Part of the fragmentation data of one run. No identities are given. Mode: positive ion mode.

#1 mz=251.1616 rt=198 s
Ion m/z	abundance
81.0667	2
89.0999	2
107.0907	2
119.0866	3
134.1010	2
144.0746	2
149.1294	2
154.0580	2
191.0603	2
191.1054	4
205.0975	2
220.1075	2
223.1084	2
230.1060	3
233.1459	2
238.0881	2
249.1508	2
251.1623	100

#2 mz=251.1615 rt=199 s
Ion m/z	abundance
83.0453	6
83.0826	5
128.0598	5
133.0971	5
147.1157	5
171.0583	6
193.1065	11
215.0300	6
216.0775	5
229.0895	14
230.1182	6
232.8748	5
234.1585	10
238.0946	24
246.0707	6
248.1239	5
249.0622	6
251.1588	100

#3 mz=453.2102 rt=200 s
Ion m/z	abundance
125.0555	6
209.0757	14
235.0967	3
249.1088	3
249.1416	3
251.1745	3
265.1034	3
305.1364	4
335.1817	13
336.1847	7
349.1945	3
377.1943	9
393.2238	6
395.2351	3
433.2673	5
450.2486	10
451.2661	95
453.2096	100

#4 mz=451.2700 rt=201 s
Ion m/z	abundance
125.0927	3
171.0932	3
209.1186	3
235.0944	5
293.1361	3
307.1136	3
307.1610	2
335.1830	18
336.1947	3
377.2079	2
393.2253	7
405.2321	2
407.2448	2
431.2759	3
449.2247	21
449.2484	31
449.2961	7
451.2659	100

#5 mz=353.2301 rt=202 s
Ion m/z	abundance
99.0442	2
123.0762	1
125.0917	1
133.0942	2
141.0932	1
156.1076	1
163.1090	2
195.0956	2
207.1054	1
234.1126	2
315.1996	2
317.1833	1
333.1491	2
333.2086	1
335.2141	2
351.1750	6
351.2120	11
353.2292	100

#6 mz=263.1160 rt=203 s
Ion m/z	abundance
247.1744	2
261.1091	100
263.1165	25

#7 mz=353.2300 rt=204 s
Ion m/z	abundance
93.0657	2
97.0607	2
135.0834	2
189.1254	2
207.1367	2
209.1165	4
232.1427	2
251.0771	2
266.0753	2
285.1003	2
295.0950	3
295.1810	2
316.2011	2
332.0967	2
335.2233	2
351.1833	10
351.2120	11
353.2308	100

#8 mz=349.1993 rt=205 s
Ion m/z	abundance
121.1011	3
151.0731	3
173.1114	3
190.0926	3
200.1571	3
206.1004	2
213.1503	3
249.1352	4
258.1037	5
259.1094	3
293.2158	5
311.0535	3
311.2150	3
313.1148	2
347.1111	2
347.1463	8
347.1859	14
349.1978	100

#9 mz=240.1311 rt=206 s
Ion m/z	abundance
105.0297	25
117.0875	11
123.0397	2
163.0734	100
164.0767	9

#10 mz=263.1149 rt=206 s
Ion m/z	abundance
261.1100	100
263.1150	25

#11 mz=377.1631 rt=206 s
Ion m/z	abundance
197.0830	6
206.0880	2
258.1017	100
259.1008	11
277.0748	2
313.0932	2
375.1718	3

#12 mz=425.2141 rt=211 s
Ion m/z	abundance
99.0406	15
156.0069	10
161.0905	8
163.0737	11
165.0886	8
181.0795	8
183.1019	9
235.1213	8
280.1018	19
285.0216	21
289.1228	8
314.1518	9
327.1833	8
329.2101	8
407.2850	10
423.1539	11
423.2350	79
425.2133	100

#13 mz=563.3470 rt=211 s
Ion m/z	abundance
83.0390	19
163.0134	18
217.1443	18
333.1703	19
337.1049	52
387.2608	19
409.1548	20
465.2310	18
508.2808	19
525.2763	20
525.3450	21
527.3172	18
543.2502	20
545.3171	20
560.3239	25
561.2196	25
561.3027	78
561.3399	100

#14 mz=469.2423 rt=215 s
Ion m/z	abundance
125.0929	5
211.0919	6
213.1145	8
225.0498	6
225.1131	8
233.0723	7
237.1544	5
245.0607	6
249.1505	6
261.1058	18
280.1665	6
363.2219	5
394.1356	6
453.2219	5
455.2540	5
466.2355	11
467.2580	48
469.2387	100

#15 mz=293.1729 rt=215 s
Ion m/z	abundance
93.0657	9
99.0775	9
111.0753	23
123.0366	29
124.0477	10
125.0902	9
137.0955	15
139.0751	9
148.1228	10
151.0689	13
167.1078	11
179.1111	9
183.0986	16
193.1152	9
235.1267	23
236.1359	21
275.1885	15
293.1691	100

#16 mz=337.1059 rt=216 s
Ion m/z	abundance
109.0631	1
111.0699	2
149.0953	1
153.1270	2
163.0700	2
177.0883	2
179.1035	1
183.0694	1
199.0621	1
213.1637	2
252.1129	2
254.1353	1
317.2431	2
319.2354	1
321.1981	1
327.1659	2
335.1837	37
337.1050	100

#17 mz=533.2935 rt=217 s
Ion m/z	abundance
109.0996	24
115.0727	20
209.1509	21
227.1296	41
231.1245	28
245.1529	21
261.1093	33
345.1876	22
355.2074	42
373.2292	31
415.2436	35
419.2015	33
478.2866	22
497.2832	39
515.2924	50
530.2773	28
531.2562	100
531.3036	74

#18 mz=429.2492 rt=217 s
Ion m/z	abundance
123.0735	42
133.0581	25
139.1095	30
149.0583	57
155.1019	41
163.1122	30
185.1176	28
209.1183	30
227.1300	48
241.1442	27
276.1270	25
277.1068	35
333.1925	32
351.1516	28
357.2085	27
411.2295	37
413.2479	66
429.2546	100

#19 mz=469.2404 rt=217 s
Ion m/z	abundance
145.0973	5
157.0969	5
193.0915	4
227.1217	7
243.1240	4
249.1135	3
251.1295	3
261.1062	14
265.1772	4
283.1516	4
311.1257	3
312.1671	3
427.1258	3
433.2985	4
453.2389	5
466.2521	5
467.2626	27
469.2409	100

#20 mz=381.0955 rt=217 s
Ion m/z	abundance
95.0812	10
109.0628	14
118.0688	10
135.0772	9
137.0618	9
151.1047	10
197.1391	9
209.1183	8
211.2054	9
224.1025	10
233.0780	50
319.1432	8
351.6772	9
363.2601	9
379.1750	22
379.2078	68
379.2457	19
381.0951	100

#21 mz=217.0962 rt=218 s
Ion m/z	abundance
94.0676	5
105.0317	7
143.1092	6
159.0295	6
170.1562	6
179.0167	6
184.0671	10
184.0900	6
193.0816	7
194.0779	7
194.0957	11
195.0815	7
198.0688	6
204.0531	5
207.0609	7
207.0933	7
215.0093	8
217.0959	100

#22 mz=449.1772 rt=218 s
Ion m/z	abundance
99.0403	5
121.0615	5
123.0777	5
125.0900	5
193.1172	7
241.1446	6
245.1369	8
246.1371	5
273.1725	5
291.1533	6
317.1628	5
333.0953	17
393.0859	6
397.2471	6
397.2747	7
429.2458	16
447.2385	41
449.1801	100

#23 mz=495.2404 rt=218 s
Ion m/z	abundance
125.0928	8
147.0471	6
167.1129	6
221.1576	6
223.1255	7
233.1507	7
235.1623	6
319.1948	6
329.1862	6
459.2751	6
475.3008	15
476.3037	8
479.2680	6
479.3046	7
492.2674	6
493.2331	14
493.2741	49
495.2427	100

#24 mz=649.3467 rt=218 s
Ion m/z	abundance
227.1271	36
261.1052	11
337.1056	100
337.1704	11
337.1961	18
338.1100	10
365.2237	10
398.2223	12
415.2369	27
416.2327	12
441.2160	19
442.2166	10
459.2342	12
613.3198	12
647.3384	28
647.3694	27
647.4163	16
649.3563	51

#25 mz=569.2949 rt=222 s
Ion m/z	abundance
83.0784	3
155.1028	6
171.1365	4
209.1241	5
227.1302	6
241.1547	3
245.1402	5
289.1823	3
367.2481	3
385.1747	4
395.2023	5
396.2137	3
409.1873	5
535.3234	4
555.2833	5
566.3738	21
567.3146	19
569.2918	100

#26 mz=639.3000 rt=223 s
Ion m/z	abundance
159.1006	6
189.1299	9
295.1886	9
325.1936	6
337.0885	6
353.2032	7
362.2072	8
369.1925	5
417.2410	6
453.2579	5
595.2577	6
618.3618	7
621.4037	6
623.3538	6
636.3007	8
636.3440	15
637.3778	81
639.2994	100

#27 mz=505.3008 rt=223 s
Ion m/z	abundance
189.1278	6
205.1208	4
233.0809	8
249.0697	4
261.1111	5
265.1439	4
267.1580	5
376.1962	4
379.1550	4
399.2412	4
403.2848	4
486.2123	4
489.2352	4
502.2540	4
502.2948	7
503.2645	19
503.2963	26
505.2986	100

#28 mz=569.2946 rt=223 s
Ion m/z	abundance
143.1027	3
171.1356	4
175.1064	2
227.1271	3
251.1243	4
261.1054	3
381.1937	8
395.2128	4
397.2204	4
409.2196	6
415.2369	4
427.2328	3
549.2769	3
553.3483	3
566.3726	19
567.3066	14
567.3807	10
569.2931	100

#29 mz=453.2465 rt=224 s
Ion m/z	abundance
125.0932	2
133.0788	2
157.0980	2
179.0977	2
207.1388	2
251.1649	2
293.1375	2
299.1264	2
348.1570	2
377.2313	2
391.2148	2
392.2324	3
411.1662	2
419.2852	2
433.2537	2
451.2171	3
451.2679	14
453.2459	100

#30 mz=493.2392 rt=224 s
Ion m/z	abundance
99.0409	5
191.1065	4
209.1488	6
215.0208	4
223.1287	4
227.1349	6
279.1545	4
309.2091	4
333.1432	4
377.2324	5
457.2624	4
477.2836	4
477.3224	4
490.3374	6
491.2545	18
491.2998	16
491.3488	5
493.2424	100

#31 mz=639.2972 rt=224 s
Ion m/z	abundance
167.1037	3
171.0984	5
228.1339	3
309.1700	4
339.1852	3
341.2160	3
353.1065	6
395.2029	3
399.2326	3
411.2404	3
417.1848	3
423.2191	3
431.2236	3
479.2315	3
555.3260	3
636.3796	7
637.3751	100
639.3011	46

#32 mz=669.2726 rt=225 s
Ion m/z	abundance
143.1068	5
227.1300	8
253.1577	7
277.1387	6
337.0987	18
337.1281	7
338.1088	6
353.1002	18
371.1706	6
429.1914	6
489.2111	7
549.2262	7
551.2420	7
609.2426	19
666.3113	6
666.3732	6
667.3355	48
669.2736	100

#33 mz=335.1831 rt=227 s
Ion m/z	abundance
95.0821	2
109.0978	2
125.0564	3
135.1149	2
149.0601	2
150.0599	3
163.0494	2
165.0839	2
167.1080	2
181.1293	2
214.0958	2
221.1617	3
276.1568	3
279.2334	7
298.2472	2
333.1703	4
333.2063	5
335.1830	100

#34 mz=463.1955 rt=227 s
Ion m/z	abundance
145.0990	3
207.1362	4
227.1283	4
247.1440	4
251.1260	3
264.1115	3
301.1723	4
347.1001	7
389.2227	3
405.2242	3
443.2708	3
443.3170	3
445.3054	3
461.2122	6
461.2527	14
461.2846	7
461.3289	4
463.1933	100

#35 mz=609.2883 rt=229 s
Ion m/z	abundance
153.0897	2
209.1157	2
227.1273	4
293.1725	2
337.1031	3
365.1335	6
366.1457	4
366.2019	3
417.1396	2
421.1765	3
423.2001	5
549.2518	3
593.3219	2
606.3112	3
606.3589	3
606.4069	2
607.3143	17
609.2901	100

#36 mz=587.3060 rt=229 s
Ion m/z	abundance
153.0848	9
213.1096	14
227.1259	23
245.1368	13
338.0981	10
365.1944	8
383.2068	13
396.2130	9
397.2238	14
399.2061	17
401.2207	10
413.2135	21
415.2277	9
567.3085	9
569.2975	28
570.3002	16
584.3118	100
585.3085	37

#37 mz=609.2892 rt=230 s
Ion m/z	abundance
245.1386	5
265.1413	4
279.1529	4
279.2242	5
337.1036	14
337.1957	6
337.2350	5
351.1750	5
417.2307	4
437.2123	5
539.2992	4
589.3297	4
590.3058	4
606.3252	7
606.3837	5
607.2976	23
607.3494	20
609.2891	100

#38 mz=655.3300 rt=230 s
Ion m/z	abundance
227.1300	3
280.2719	3
316.2868	7
337.1049	26
338.1067	9
338.2451	6
339.1147	4
365.1913	3
383.2638	3
437.2181	4
637.3223	4
639.3412	4
640.3485	3
652.3409	7
652.3799	5
652.4095	5
653.3510	36
655.3282	100

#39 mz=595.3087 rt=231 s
Ion m/z	abundance
167.1027	3
209.0746	4
227.1485	3
269.1302	3
279.2336	3
280.2737	3
337.0913	2
349.1634	4
349.1991	4
351.1687	3
351.2166	7
352.2187	3
353.1968	3
407.2059	4
409.2201	8
592.3156	3
593.3283	21
595.3095	100

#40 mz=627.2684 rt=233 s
Ion m/z	abundance
227.1188	7
245.1393	5
263.0759	8
265.1404	7
301.0931	6
337.1275	5
365.1402	6
439.1688	8
440.1605	6
443.1726	6
453.1872	12
469.2486	6
623.0303	6
624.0318	39
624.3308	17
625.2551	13
625.3166	31
627.2697	100

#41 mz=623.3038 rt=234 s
Ion m/z	abundance
289.9448	2
331.9541	2
337.1061	2
435.2027	5
437.2196	3
475.9950	2
477.9880	4
540.0062	10
558.0156	3
620.3829	2
621.2856	4
621.4194	8
623.3026	100

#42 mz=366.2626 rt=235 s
Ion m/z	abundance
119.0831	31
123.0395	31
135.0818	29
139.0332	36
180.9821	39
185.0467	34
243.0987	81
258.0370	34
261.1263	33
282.0872	31
319.2239	47
327.0654	30
348.2563	100
349.1935	30
349.2610	56
350.2217	34
364.2281	30
364.2552	41

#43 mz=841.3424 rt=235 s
Ion m/z	abundance
209.1233	4
254.2487	8
339.2119	7
353.2206	6
487.2510	4
509.3013	5
556.1415	4
641.3051	4
661.2650	4
721.3025	10
781.3123	11
782.3465	6
825.4684	4
837.4771	11
838.4532	8
839.4314	18
839.4929	6
841.3462	100

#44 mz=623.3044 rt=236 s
Ion m/z	abundance
247.9339	4
290.9300	5
337.1021	5
393.9711	5
415.9778	5
435.1990	8
475.9962	8
477.9918	6
540.0065	34
558.0179	8
621.3193	6
621.4193	43
623.3034	100

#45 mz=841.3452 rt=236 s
Ion m/z	abundance
254.2479	3
339.1994	3
401.2147	3
553.2901	4
613.2960	4
721.2919	5
722.3041	4
781.3314	18
782.3090	4
782.3557	3
783.3140	3
825.4384	3
837.3900	3
837.4512	3
837.5018	4
838.5177	3
839.4401	8
841.3433	100

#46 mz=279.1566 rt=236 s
Ion m/z	abundance
85.0928	4
93.0670	3
95.0811	5
109.0603	3
119.0815	4
127.0706	3
127.1095	3
139.1054	3
149.1291	4
163.1288	3
175.1489	3
179.0791	3
183.1299	5
186.0778	3
217.0072	3
262.2300	4
277.1780	10
279.1559	100

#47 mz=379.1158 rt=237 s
Ion m/z	abundance
99.0745	5
122.0959	3
165.0893	2
247.1202	3
252.1919	3
307.2382	3
316.2212	3
343.2295	3
350.6930	3
353.2130	4
355.1409	3
360.1546	4
362.1269	3
369.0197	3
371.1949	4
377.1920	7
377.2240	9
379.1139	100

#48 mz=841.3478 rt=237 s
Ion m/z	abundance
227.1215	3
235.1454	3
279.1694	5
335.0958	3
445.2157	4
472.2622	3
483.2262	3
593.3062	3
596.2014	4
661.3083	4
721.2975	8
781.3322	9
782.3326	6
837.3994	4
838.4182	6
838.4778	4
839.4307	9
841.3461	100

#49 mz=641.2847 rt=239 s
Ion m/z	abundance
207.1066	3
213.1098	5
227.0537	3
227.1275	10
228.1307	3
245.0704	10
263.0802	5
317.1595	5
354.1726	3
397.2177	4
453.1808	27
454.1824	8
471.1912	12
472.1932	6
638.3193	7
638.3892	6
639.3276	16
641.2864	100

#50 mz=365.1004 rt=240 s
Ion m/z	abundance
110.1018	4
141.0356	4
180.9855	13
186.1281	4
197.1103	4
209.1246	4
239.1764	4
241.1520	4
255.0580	3
265.1821	4
279.2365	3
293.2358	4
329.2177	4
348.2281	4
349.1978	4
363.1819	9
363.2190	14
365.1006	100

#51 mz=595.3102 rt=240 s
Ion m/z	abundance
211.0999	3
227.1308	5
265.1434	3
335.1435	3
350.1733	3
377.1927	7
407.2046	6
423.1971	4
434.2256	3
436.2472	3
437.2010	4
438.2342	3
561.3504	3
592.2743	6
592.3538	6
592.4108	4
593.3289	54
595.3096	100

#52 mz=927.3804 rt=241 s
Ion m/z	abundance
268.2639	3
269.2694	3
316.2903	3
371.3304	6
437.1953	5
438.2046	2
493.2490	2
507.2440	3
509.3041	4
807.3391	2
867.3616	16
868.3691	6
869.3594	2
894.5313	2
909.3032	3
923.5428	2
925.4695	3
927.3839	100

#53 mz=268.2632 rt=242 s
Ion m/z	abundance
81.0658	5
95.0465	3
95.0813	5
99.0770	3
121.1025	2
135.0774	5
209.1619	3
213.0753	2
217.0993	2
219.2039	4
221.1475	2
224.1390	2
224.2133	2
246.1553	2
249.1502	6
255.1062	2
258.1762	3
268.2631	100

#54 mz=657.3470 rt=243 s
Ion m/z	abundance
171.1033	14
189.1110	21
227.1275	79
228.1328	15
335.2160	19
337.1066	15
345.1659	15
397.2242	64
415.2322	59
417.2259	14
469.2417	100
470.2461	31
621.3284	31
639.3434	61
640.3392	19
654.3555	31
655.3327	15
657.3375	14

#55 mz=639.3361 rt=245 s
Ion m/z	abundance
227.1287	2
259.1698	2
277.2205	2
321.2061	2
335.2176	2
337.1086	3
389.2030	2
433.2126	2
437.2150	2
451.2307	9
452.2456	2
552.2769	2
635.4353	2
636.3126	3
636.4265	2
637.3168	7
637.3844	5
639.3349	100

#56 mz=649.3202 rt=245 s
Ion m/z	abundance
249.1039	2
333.2038	5
335.2195	100
336.2213	18
337.1054	32
337.2318	15
338.1080	7
338.2365	2
409.2230	2
423.1887	2
646.4011	3
647.3330	7
647.3946	5
649.3196	62

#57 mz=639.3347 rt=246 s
Ion m/z	abundance
95.0518	5
190.1171	5
203.1049	6
225.1064	6
293.2130	5
335.1499	6
335.2194	8
336.2259	5
337.1093	8
451.2194	4
619.3209	5
622.3317	5
636.3239	6
636.4299	8
637.3286	26
637.3837	15
637.5555	4
639.3376	100

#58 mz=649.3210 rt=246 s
Ion m/z	abundance
305.1786	4
334.1997	5
335.1780	7
335.2189	79
336.2174	14
337.1047	100
337.2281	14
338.1094	13
361.1976	4
393.1725	4
409.2263	5
423.2027	6
569.3387	6
631.3989	5
646.4028	4
647.3400	18
647.4193	10
649.3209	83

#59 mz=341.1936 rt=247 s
Ion m/z	abundance
105.0308	6
111.0022	4
121.0980	6
128.0783	4
163.0722	18
181.1182	5
185.0788	8
191.0538	4
256.1269	4
269.1479	4
270.1351	4
285.1321	7
307.1687	4
319.1471	4
319.2033	4
325.2068	10
339.2540	20
341.1947	100

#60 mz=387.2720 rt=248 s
Ion m/z	abundance
123.0774	3
154.9278	6
172.9387	4
201.1483	6
224.0968	3
225.1090	3
227.1280	3
243.1219	9
245.1400	7
341.1324	33
342.1318	4
359.1375	10
369.2314	9
370.2234	3
377.1489	11
382.1653	3
385.2310	4
387.2727	100

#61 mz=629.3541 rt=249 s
Ion m/z	abundance
151.1087	14
227.1276	67
253.1416	28
254.1464	22
279.2296	16
331.0216	25
397.2206	33
405.2206	17
415.2445	33
416.2396	23
423.2380	100
424.2428	25
441.2454	83
442.2488	41
453.2538	15
593.3270	49
611.3326	43
612.3533	45

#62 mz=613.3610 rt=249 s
Ion m/z	abundance
149.0955	19
163.1099	20
171.1000	23
227.1249	85
245.1352	18
369.2252	47
387.2425	34
425.2549	42
453.2454	52
454.2546	22
593.3353	13
595.3448	40
596.3538	35
597.3419	17
599.3784	12
610.3171	29
611.3055	100
611.3886	14

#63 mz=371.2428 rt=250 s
Ion m/z	abundance
83.0819	4
127.0989	3
137.0922	3
149.0563	100
155.0683	3
163.1414	3
171.1101	3
179.0007	3
193.0842	3
221.1441	3
223.1627	3
227.1228	4
241.1055	3
253.2177	10
268.2640	4
330.0294	3
369.2567	4
371.2451	34

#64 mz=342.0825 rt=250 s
Ion m/z	abundance
105.0296	89
106.0341	7
149.0576	100
150.0615	7
163.0759	8
182.9741	6
212.9865	4
238.9990	16
265.0148	15
267.0126	10
281.0266	9
282.9921	4
283.0261	78
284.0276	9
285.0270	17
287.0246	5
340.1123	6
342.0782	13

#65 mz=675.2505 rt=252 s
Ion m/z	abundance
327.1926	3
337.1058	21
338.1149	4
359.1899	4
363.2099	5
365.1363	38
366.1428	5
377.2271	3
476.0745	3
493.0824	10
515.2239	3
553.2462	29
554.2510	12
571.2631	3
572.2576	3
673.3430	5
673.3843	5
675.2487	100

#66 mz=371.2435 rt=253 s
Ion m/z	abundance
83.0805	2
97.0973	4
109.0998	2
111.0700	1
125.0930	9
127.1081	13
149.0578	7
159.0714	3
171.1020	6
189.1115	12
195.1110	2
227.1267	4
291.1971	1
295.2322	1
319.1037	2
333.2450	1
369.2639	1
371.2432	100

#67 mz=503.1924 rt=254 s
Ion m/z	abundance
99.0398	2
105.0288	7
123.1125	2
125.0941	3
149.0571	100
150.0593	11
193.0835	24
194.0863	5
293.1003	9
337.1311	17
501.2478	4
501.2775	8
501.3190	3

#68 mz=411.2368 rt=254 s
Ion m/z	abundance
95.0464	4
138.0161	5
143.1021	4
145.1031	6
149.0939	4
223.1289	8
229.1177	6
229.1507	5
246.1214	4
279.1971	5
298.1165	4
318.1473	4
363.1820	4
373.2282	5
393.2497	4
400.1936	7
409.2202	18
411.2353	100

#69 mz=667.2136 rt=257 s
Ion m/z	abundance
227.1271	4
335.1821	3
335.2166	14
337.1071	100
337.2401	7
338.1069	28
338.1408	4
339.1104	8
339.2554	7
351.2144	3
353.1043	18
354.1016	4
355.2435	4
664.3581	5
664.4179	6
664.4661	4
665.3420	18
665.4188	9

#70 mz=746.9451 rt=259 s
Ion m/z	abundance
133.0840	19
227.1276	28
227.2012	61
293.2117	18
397.2238	31
415.2333	54
433.2653	15
435.2507	19
521.3187	15
727.3973	22
743.3727	21
743.4188	35
743.4594	33
744.3733	22
745.3315	25
745.3843	21
745.4449	35
746.9351	100

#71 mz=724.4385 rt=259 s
Ion m/z	abundance
143.1001	20
227.1202	17
227.2009	42
262.1862	17
337.0994	20
397.2245	22
407.2332	15
411.2613	17
413.2201	16
415.2321	29
493.2404	17
707.3894	15
707.4477	28
721.3544	40
721.4208	100
721.9182	18
722.3873	39
722.4172	62

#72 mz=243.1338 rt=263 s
Ion m/z	abundance
99.0764	6
109.0983	10
117.0877	9
179.1428	5
181.1241	5
193.0742	5
208.1380	5
224.2144	12
226.1802	6
243.1358	100

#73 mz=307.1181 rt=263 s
Ion m/z	abundance
85.0231	11
93.0388	11
109.1001	12
137.0909	9
165.0892	51
179.1026	18
193.1166	34
194.1291	12
233.1065	9
263.1988	27
267.1575	9
284.7185	10
285.0698	16
288.1269	9
291.1958	100
292.1949	16
293.1870	11
305.1653	15

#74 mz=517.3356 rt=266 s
Ion m/z	abundance
123.1123	2
161.1371	2
195.1006	2
201.1214	2
203.0638	2
233.0787	3
271.1417	2
307.2062	2
335.2059	2
339.2151	2
351.3207	2
359.2273	2
455.7189	2
462.2967	2
515.2678	3
515.3073	5
515.3575	6
517.3350	100

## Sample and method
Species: Homo sapiens
Acquired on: maXis
Sample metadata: material: skin; clinical group: healthy
Data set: DrugMetabolism
Keywords: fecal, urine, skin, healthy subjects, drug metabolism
